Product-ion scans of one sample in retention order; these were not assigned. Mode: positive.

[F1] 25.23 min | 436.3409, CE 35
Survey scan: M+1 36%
280.0337 3
390.7097 6
391.9731 100
392.7008 3
396.0694 3
419.3874 4

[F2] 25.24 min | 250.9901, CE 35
116.9347 6
175.2243 4
195.0527 3
209.7930 6
232.9279 100
236.0507 6

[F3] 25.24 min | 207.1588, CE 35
88.9701 20
133.0119 55
145.0759 34
150.9747 100
165.9081 4
189.1144 12

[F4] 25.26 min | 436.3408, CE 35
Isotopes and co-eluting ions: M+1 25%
390.3482 18
391.1119 100

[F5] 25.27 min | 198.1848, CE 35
66.9802 12
68.9687 46
69.9480 3
71.0156 11
72.0010 21
78.9514 17
80.9081 56
82.9340 86
84.9091 5
86.0177 18
90.9203 6
92.9940 45
94.9639 52
96.0273 8
97.0943 100
100.0338 31
105.0056 3
107.0694 59
108.9834 13
110.9721 33
114.0830 30
121.0118 57
123.1415 9
125.1109 18
128.1047 27
135.1712 10
137.1430 3
139.1327 12
142.1449 6
156.1269 8
157.0349 7
163.0591 13
180.1581 19
181.1510 10

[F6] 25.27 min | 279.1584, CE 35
149.0369 39
167.0192 6
204.9681 100
233.0626 3
237.9155 28
261.0687 15

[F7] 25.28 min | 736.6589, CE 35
677.6467 100
718.6202 56

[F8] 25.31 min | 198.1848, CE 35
66.9264 19
69.0132 49
70.9733 12
72.0487 16
78.9848 18
81.0112 47
82.9234 100
84.9319 7
85.9081 23
92.9944 41
95.0432 47
95.9945 8
97.0527 84
99.9280 31
104.9167 5
106.9587 67
111.0631 31
114.0197 31
121.0964 51
123.1050 6
125.0878 19
128.1155 32
135.0923 17
138.0638 4
139.0771 6
142.1451 8
152.0023 3
156.1102 7
156.9120 7
163.1703 20
180.0592 25
181.2107 11

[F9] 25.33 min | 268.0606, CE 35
83.0195 4
95.1139 9
95.9917 11
96.9539 18
109.0726 11
109.8608 4
114.1330 4
119.1273 4
121.0294 4
122.8886 6
125.0863 7
133.0529 5
135.9968 32
137.1242 4
148.9853 7
155.0726 4
166.1835 3
169.2105 3
185.0686 4
197.1568 5
206.1523 9
209.1130 4
212.1257 8
221.8837 3
223.0177 38
223.9207 8
226.9395 69
231.0682 6
235.7830 5
244.7969 13
249.2696 70
250.0455 100
251.0804 25
252.0373 15
253.0245 9

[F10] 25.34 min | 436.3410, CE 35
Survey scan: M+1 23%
390.9697 100

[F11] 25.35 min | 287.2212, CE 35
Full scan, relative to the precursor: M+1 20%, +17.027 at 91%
106.8844 4
111.0573 3
125.0050 4
174.8334 16
177.0304 5
187.1094 18
189.1608 5
198.9805 14
202.9077 5
216.0100 4
218.9283 5
222.8468 8
224.9926 54
229.1312 6
231.0928 7
240.9716 4
245.0614 8
246.0794 12
251.1355 4
252.9387 3
259.3217 6
264.0525 6
269.0668 33
269.9953 17
271.0651 100
273.0794 12

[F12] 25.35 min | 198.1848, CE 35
67.0216 12
68.9950 43
70.9838 14
72.0471 14
78.9735 15
80.9915 51
82.9874 100
85.0068 10
85.9169 27
90.9263 6
92.9952 39
94.9299 52
95.9994 8
96.9446 93
99.1236 5
100.0126 34
106.9704 45
109.0583 11
109.9710 5
111.0230 34
113.9704 36
121.0446 52
123.1195 6
123.9783 6
125.0727 27
128.0935 19
135.1491 9
137.1020 3
142.1083 11
156.2047 12
157.0577 7
163.1313 15
180.0084 22
181.0610 6

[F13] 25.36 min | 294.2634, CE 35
249.0878 100
252.8721 3
276.0529 4

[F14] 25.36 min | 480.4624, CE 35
258.1220 32
348.2194 9
408.1104 15
416.6614 65
420.9843 68
424.8156 50
434.0439 78
435.1397 46
438.9698 22
440.1301 100
443.6997 27
448.0789 32
461.9870 90
463.0584 11

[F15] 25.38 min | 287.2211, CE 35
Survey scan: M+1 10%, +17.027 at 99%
105.8869 4
111.0487 12
123.1541 8
125.0758 20
148.9214 5
159.0760 21
162.9075 14
174.8733 36
185.1901 3
186.8934 17
188.9962 11
194.8885 14
197.0560 4
199.1293 31
202.0780 4
206.2367 5
212.9979 3
215.2240 6
223.1709 13
224.9683 51
226.2492 3
229.9285 4
241.0797 16
242.3014 10
245.7495 18
259.1121 9
269.1953 100
270.2159 37
271.0797 66
272.0417 40
273.0033 19

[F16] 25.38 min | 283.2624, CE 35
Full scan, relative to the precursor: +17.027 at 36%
81.0761 4
92.9390 4
95.0190 17
97.0321 4
107.1131 9
109.0343 15
111.0443 4
121.1426 10
123.0890 7
135.0463 14
137.1756 4
149.1198 16
150.9782 7
155.0351 3
163.1981 10
165.1240 3
169.0783 3
187.1096 4
191.1791 10
207.1555 4
213.1270 4
223.0290 4
237.0062 10
241.0885 8
242.0883 4
247.2664 47
265.2635 100
267.0612 11

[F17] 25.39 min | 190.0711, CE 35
133.9889 4
144.0830 8
145.0306 4
148.9588 100
172.0040 18
172.9351 11

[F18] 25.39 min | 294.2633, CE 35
249.0845 100
276.1174 6

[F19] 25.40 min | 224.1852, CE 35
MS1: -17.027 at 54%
178.1198 5
182.8195 70
200.8960 9
204.0157 4
206.2150 12
207.0824 100
208.0829 35
209.9628 4

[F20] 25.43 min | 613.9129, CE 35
267.1662 54
550.2740 100
577.8133 28
596.0982 61
596.8898 54

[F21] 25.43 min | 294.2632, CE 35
249.0586 100
276.1763 3

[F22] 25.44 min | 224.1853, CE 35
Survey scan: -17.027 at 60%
165.0063 4
178.0555 4
182.9124 86
200.7977 4
206.1340 8
207.1012 100
208.0601 29
210.0823 5

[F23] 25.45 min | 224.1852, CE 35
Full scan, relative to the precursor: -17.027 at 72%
165.0481 4
177.8772 3
182.9274 73
200.8742 7
204.1284 4
205.9913 8
207.0135 100
208.1092 28

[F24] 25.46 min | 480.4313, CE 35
176.9175 90
366.8788 41
405.9973 30
419.8650 97
427.2974 73
434.2585 45
436.8372 100
441.9730 70
444.8879 54
462.9855 56
464.4008 37

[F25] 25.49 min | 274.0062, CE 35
85.9518 8
93.0968 12
94.8775 12
136.0674 11
143.1241 6
161.0930 30
162.1715 6
163.1390 23
177.1581 16
191.1883 25
193.1091 6
194.1046 8
196.1711 11
203.1805 19
204.2468 6
206.0539 9
211.1834 48
211.8660 16
215.1952 31
216.9798 33
218.2287 15
227.0908 8
228.0660 20
228.9707 16
231.0327 22
232.9549 100
243.7805 5
245.2216 12
245.9615 27
251.2027 10
255.3002 51
256.1909 67
256.9336 46
259.2437 6

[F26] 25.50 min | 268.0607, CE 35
83.1094 3
95.0592 5
109.0675 9
124.0740 4
131.0237 3
136.0887 17
151.1237 3
159.9582 3
169.1507 10
212.1118 4
223.1131 19
227.0478 36
244.8781 4
247.7253 4
249.1917 25
250.0376 100
251.0762 21
252.2032 5
252.9980 7

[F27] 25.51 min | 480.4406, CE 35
298.2195 44
352.2169 29
394.9366 33
421.2202 91
434.0390 31
438.9195 56
439.8975 25
445.3665 62
452.0609 49
459.9361 54
461.3576 43
462.4865 74
464.9621 100
471.3429 29

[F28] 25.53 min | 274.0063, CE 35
94.9825 14
119.0393 13
122.0495 20
168.9421 6
171.2105 14
188.9294 9
200.1735 13
202.1295 9
203.0902 10
215.0450 10
231.8253 16
232.9401 85
246.2501 9
250.8727 8
255.2800 100
256.1974 89
257.0493 46
259.1745 22
264.8397 19
272.0157 15

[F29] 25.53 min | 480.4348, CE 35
169.1323 52
336.2130 35
373.0209 35
400.7249 32
406.8949 32
434.0469 20
438.7952 49
439.8866 44
462.0686 100

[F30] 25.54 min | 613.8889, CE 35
355.8865 82
358.0140 100
567.9911 82
578.1652 82
596.6883 89

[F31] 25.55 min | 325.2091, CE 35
268.0853 49
269.1359 100
280.0583 3

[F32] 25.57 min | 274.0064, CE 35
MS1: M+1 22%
94.8912 9
109.1177 21
123.0967 14
126.9745 6
133.0282 7
134.9813 9
139.0845 6
140.9043 6
149.0625 24
159.9240 7
161.0952 7
162.1515 12
163.1194 14
168.8027 15
191.1952 11
201.9895 6
203.1414 30
212.8669 10
217.2025 47
218.1349 9
227.7939 16
231.1370 6
232.8399 100
250.8821 19
255.1465 27
256.1428 55
257.2139 18

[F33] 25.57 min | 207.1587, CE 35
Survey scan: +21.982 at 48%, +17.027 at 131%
88.8961 22
133.0567 51
145.0828 35
151.0252 100
188.9861 6

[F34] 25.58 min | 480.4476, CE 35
209.1350 34
325.8736 51
416.9357 30
421.9444 45
424.0775 35
434.0418 84
455.2589 45
461.9413 100
463.1758 91

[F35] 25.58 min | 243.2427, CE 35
127.1211 5
180.8291 4
183.0432 6
197.1040 4
198.2371 100
200.9964 23
201.9562 20
207.2326 3
225.0169 45
227.8976 6
233.8652 3

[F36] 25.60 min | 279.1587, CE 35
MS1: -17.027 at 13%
148.9328 23
167.0211 7
203.1421 4
204.8448 100
237.7487 20
261.2065 10

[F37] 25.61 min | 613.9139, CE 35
453.3282 100
576.1234 37
594.7745 54
595.9218 92

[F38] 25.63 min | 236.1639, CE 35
151.0613 9
165.9946 100
221.0508 4

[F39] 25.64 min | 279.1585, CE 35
148.9714 25
166.9590 6
204.8864 100
233.0658 7
261.0374 8

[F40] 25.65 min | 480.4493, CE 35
228.9723 18
267.8536 18
406.8093 19
409.9195 13
412.0587 26
420.8651 43
423.9344 28
435.3025 14
438.8975 17
439.9661 100
453.1376 24
461.9854 29
463.1061 14

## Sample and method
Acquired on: LTQ-FT (Thermo Fisher Scientific)
Run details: blank injection
Project: LC-MS analysis of parsley
